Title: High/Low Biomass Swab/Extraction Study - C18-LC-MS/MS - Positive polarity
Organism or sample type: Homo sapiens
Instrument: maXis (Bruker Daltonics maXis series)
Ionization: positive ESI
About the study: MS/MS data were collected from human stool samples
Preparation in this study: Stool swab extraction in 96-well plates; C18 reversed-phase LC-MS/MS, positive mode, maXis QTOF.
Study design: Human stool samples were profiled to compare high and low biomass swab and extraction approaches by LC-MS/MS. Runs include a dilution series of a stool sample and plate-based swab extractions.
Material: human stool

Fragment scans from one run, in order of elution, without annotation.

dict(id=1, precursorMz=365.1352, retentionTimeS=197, data=[(146.9986, 39), (167.1542, 47), (186.9724, 31), (195.1755, 38), (235.0375, 35), (237.1117, 34), (248.9445, 35), (250.9908, 45), (276.8416, 34), (281.1021, 45), (286.9624, 34), (306.0668, 31), (325.0766, 37), (341.9847, 32), (345.1872, 38), (346.7404, 35), (347.7110, 48), (365.1352, 100)])

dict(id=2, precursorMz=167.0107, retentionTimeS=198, data=[(82.0258, 43), (84.9589, 61), (84.9761, 53), (102.9685, 37), (105.0339, 76), (107.0142, 46), (107.1047, 49), (108.0078, 46), (121.9702, 33), (124.0886, 56), (125.0887, 46), (125.9851, 100), (131.0684, 40), (139.9828, 53), (141.9847, 30), (143.9994, 71), (151.0981, 40), (151.9915, 39)])

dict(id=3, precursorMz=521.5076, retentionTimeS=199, data=[(168.9739, 17), (212.0925, 18), (317.0434, 17), (372.0536, 22), (391.4674, 18), (413.9639, 18), (424.4743, 19), (428.6586, 18), (430.1789, 19), (449.2977, 19), (454.0428, 26), (489.4868, 20), (498.4947, 56), (498.9931, 22), (501.0095, 19), (502.3697, 21), (507.4952, 100), (510.5082, 18)])

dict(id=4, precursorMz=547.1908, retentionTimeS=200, data=[(115.9604, 26), (194.9672, 28), (252.1544, 28), (257.0780, 24), (285.1733, 31), (337.1066, 51), (350.2030, 26), (368.2477, 29), (381.7221, 31), (392.3373, 25), (452.8615, 29), (457.0386, 26), (486.4861, 27), (488.7822, 28), (514.7711, 30), (526.9943, 100), (528.0135, 39), (537.5035, 28)])

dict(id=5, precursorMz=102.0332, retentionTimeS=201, data=[(79.0159, 68), (81.0115, 33), (84.9596, 25), (88.0216, 100), (91.0256, 30), (91.9003, 18)])

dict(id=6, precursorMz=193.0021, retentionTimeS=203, data=[(107.9582, 65), (111.1190, 58), (123.9677, 57), (128.0248, 68), (133.0860, 78), (133.9682, 61), (151.9473, 82), (151.9655, 100), (166.9641, 67), (167.9778, 89), (168.9791, 83), (169.9558, 76), (169.9782, 74), (170.9745, 76), (175.0957, 82), (176.0081, 53), (176.1163, 69), (180.0616, 58)])

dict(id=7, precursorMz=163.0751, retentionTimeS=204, data=[(97.9924, 80), (98.9868, 63), (101.0568, 58), (105.0300, 98), (109.1161, 62), (121.9768, 68), (125.9680, 57), (126.9674, 57), (127.0902, 58), (138.0022, 58), (139.9813, 71), (140.0276, 100), (140.0582, 96), (145.0022, 69), (147.9837, 69), (149.9750, 60), (151.0517, 59), (163.0737, 98)])

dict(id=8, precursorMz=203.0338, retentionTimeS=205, data=[(119.9628, 19), (125.0703, 33), (130.0869, 21), (142.9719, 31), (143.9966, 58), (144.9938, 50), (148.1167, 29), (160.9814, 25), (161.0167, 35), (162.0092, 100), (163.0083, 34), (175.0572, 32), (178.9906, 32), (180.0215, 21), (184.1368, 19), (192.0907, 28), (193.0646, 41), (203.0330, 43)])

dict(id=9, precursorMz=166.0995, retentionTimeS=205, data=[(84.9591, 91), (113.9875, 36), (115.0386, 43), (124.0806, 48), (125.9868, 73), (139.9852, 43), (142.0392, 39), (143.9997, 100), (145.0173, 84), (145.0764, 39), (146.0407, 45), (149.9638, 43), (155.0485, 37), (162.0102, 48), (162.9906, 43), (163.0295, 57), (164.0379, 41), (166.0972, 39)])

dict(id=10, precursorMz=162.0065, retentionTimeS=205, data=[(97.9924, 29), (99.0244, 31), (101.0567, 28), (102.9684, 34), (105.0312, 21), (108.9541, 36), (127.0996, 26), (137.0532, 29), (137.9695, 22), (137.9928, 34), (138.0372, 34), (139.9830, 100), (140.0534, 29), (143.9997, 26), (145.0261, 34), (148.0465, 33), (148.9872, 32), (151.0639, 32)])

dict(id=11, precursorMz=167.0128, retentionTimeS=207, data=[(84.9598, 100), (89.0654, 16), (102.9705, 11), (105.0310, 17), (107.9499, 9), (108.0429, 24), (116.9658, 15), (124.0877, 36), (125.9852, 46), (139.9805, 17), (143.0361, 21), (143.9948, 15), (148.9794, 16), (149.0789, 15), (149.9651, 14), (155.0441, 17), (162.0111, 23), (163.0252, 17)])

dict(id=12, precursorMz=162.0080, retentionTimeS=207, data=[(97.9924, 49), (98.1144, 49), (101.9521, 67), (105.0284, 37), (106.0968, 52), (116.9658, 42), (139.9805, 100), (143.9941, 53), (144.9854, 42), (145.0141, 40), (146.0455, 35), (158.9947, 51), (160.0748, 61)])

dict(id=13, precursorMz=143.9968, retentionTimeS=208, data=[(81.0652, 11), (82.9775, 25), (84.9597, 73), (97.9944, 53), (101.9863, 30), (103.9533, 23), (104.0080, 30), (105.0325, 29), (105.9289, 36), (116.9722, 47), (119.9607, 34), (121.9636, 31), (122.0197, 100), (125.0592, 23), (125.9896, 48), (135.0427, 40), (142.0582, 44), (143.9971, 55)])

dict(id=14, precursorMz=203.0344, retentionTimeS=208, data=[(90.9403, 25), (97.9924, 30), (101.9501, 35), (143.9987, 23), (144.1177, 34), (154.9916, 7), (157.1276, 30), (162.0060, 100), (178.9880, 8), (179.1237, 29), (180.0193, 41), (183.9777, 21), (184.0802, 27), (186.0031, 25), (187.0839, 29), (191.0643, 28)])

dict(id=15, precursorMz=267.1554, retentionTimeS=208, data=[(82.0726, 51), (95.0857, 45), (131.0479, 35), (139.0459, 42), (140.9183, 46), (153.1358, 15), (167.9469, 19), (186.0058, 36), (186.1158, 39), (204.0485, 14), (207.0958, 48), (208.0066, 24), (227.0385, 38), (232.9633, 43), (233.0422, 48), (233.2274, 42), (245.0480, 24), (267.1589, 100)])

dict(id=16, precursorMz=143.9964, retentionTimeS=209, data=[(84.9596, 55), (87.0468, 76), (88.0253, 62), (97.9914, 63), (101.9505, 55), (101.9842, 53), (102.9765, 39), (104.0150, 47), (105.9698, 53), (120.0347, 45), (121.9666, 49), (122.0174, 100), (125.9824, 38), (127.0750, 59), (133.0424, 52), (134.0487, 55), (142.0155, 13), (143.9953, 60)])

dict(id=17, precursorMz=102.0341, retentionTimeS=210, data=[(79.0181, 74), (79.5189, 100), (81.4864, 55), (81.5198, 64), (88.0226, 58), (88.5240, 49), (90.5237, 97), (97.0284, 65), (99.5314, 79)])

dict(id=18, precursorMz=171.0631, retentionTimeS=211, data=[(87.0450, 49), (93.0360, 34), (99.0462, 37), (112.0704, 9), (125.9878, 49), (129.0414, 52), (131.0275, 46), (147.9910, 44), (148.0224, 42), (150.0161, 47), (157.0977, 11), (157.1675, 15), (171.0596, 100)])

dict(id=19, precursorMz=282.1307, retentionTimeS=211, data=[(126.8421, 58), (133.0906, 75), (139.1069, 71), (143.1100, 66), (189.1646, 62), (196.9908, 74), (239.1459, 86), (240.0538, 68), (240.1030, 69), (242.1468, 74), (245.2287, 57), (248.0263, 64), (248.9352, 66), (260.1251, 61), (264.0196, 84), (265.2565, 100), (271.1091, 73), (280.1529, 57)])

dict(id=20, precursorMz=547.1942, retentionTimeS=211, data=[(131.0002, 94), (131.9714, 49), (170.9283, 51), (229.9217, 50), (245.9329, 59), (246.0451, 52), (249.0418, 57), (259.8013, 64), (274.3300, 60), (337.1075, 100), (338.1041, 70), (342.9242, 55), (349.2291, 56), (453.9457, 54), (507.4898, 57), (519.0184, 51), (526.4936, 71), (527.0044, 99)])

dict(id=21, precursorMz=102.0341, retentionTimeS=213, data=[(79.0182, 50), (80.0179, 14), (80.9722, 7), (84.9047, 5), (84.9322, 10), (87.9227, 14), (88.0233, 100), (91.0276, 14), (91.1130, 5), (97.0286, 40), (97.0480, 5), (99.9725, 5), (100.0281, 11), (100.0898, 13)])

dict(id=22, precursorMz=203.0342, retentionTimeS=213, data=[(84.9615, 26), (103.0774, 28), (114.0300, 36), (116.0151, 35), (119.9650, 34), (142.0581, 27), (143.9936, 78), (145.0357, 42), (156.1024, 38), (162.0079, 100), (162.0376, 31), (163.0025, 67), (166.0456, 26), (173.0636, 33), (173.0872, 41), (178.0131, 35), (185.0255, 26), (198.1392, 27)])

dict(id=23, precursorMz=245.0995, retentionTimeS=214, data=[(98.9868, 43), (128.0203, 40), (143.9989, 51), (158.0835, 43), (172.0943, 77), (176.9457, 34), (186.0112, 42), (186.1102, 55), (189.1262, 39), (193.0619, 50), (200.9420, 37), (200.9815, 34), (201.1309, 57), (212.1475, 59), (217.0726, 36), (223.0360, 34), (229.0591, 37), (245.0978, 100)])

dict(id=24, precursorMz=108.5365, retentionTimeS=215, data=[(86.0056, 89), (87.0023, 75), (88.0253, 88), (97.0304, 100), (98.9878, 66), (99.0007, 91)])

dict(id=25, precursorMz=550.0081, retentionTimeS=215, data=[(115.9574, 87), (117.9613, 60), (235.0619, 50), (283.0020, 49), (298.1602, 59), (329.1111, 49), (337.1091, 93), (338.1021, 58), (339.9802, 50), (365.1373, 51), (367.0164, 52), (453.9666, 50), (509.9919, 48), (517.8704, 59), (519.0058, 100), (519.5032, 53), (526.9849, 87), (545.9626, 54)])

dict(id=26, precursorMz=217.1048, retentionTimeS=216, data=[(99.0838, 18), (105.0334, 13), (133.9267, 15), (135.1143, 11), (140.9867, 16), (144.0867, 12), (147.0323, 12), (150.8905, 15), (157.9736, 14), (158.0815, 14), (167.1157, 18), (176.9563, 18), (184.0155, 19), (194.9672, 12), (197.0213, 25), (205.1604, 13), (211.9043, 20), (217.1038, 100)])

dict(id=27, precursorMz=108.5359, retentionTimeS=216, data=[(79.0161, 46), (87.0032, 65), (95.0295, 55), (96.0107, 100), (97.0285, 70), (97.9895, 64), (106.0333, 76), (106.0783, 10), (106.9628, 54)])

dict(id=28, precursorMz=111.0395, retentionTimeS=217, data=[(79.0161, 64), (88.0223, 100), (96.0049, 71), (97.0292, 80), (99.0146, 76), (99.0739, 24), (108.9957, 26)])

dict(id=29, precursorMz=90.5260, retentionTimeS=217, data=[(79.0170, 34), (79.0338, 23), (79.1151, 8), (82.0185, 22), (88.0219, 100), (88.0588, 12), (88.0998, 5), (88.8741, 8)])

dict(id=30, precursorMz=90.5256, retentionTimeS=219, data=[(79.0181, 48), (81.5188, 15), (84.7417, 4), (87.0060, 23), (88.0246, 100), (88.5232, 17), (88.5633, 10), (90.5237, 16)])
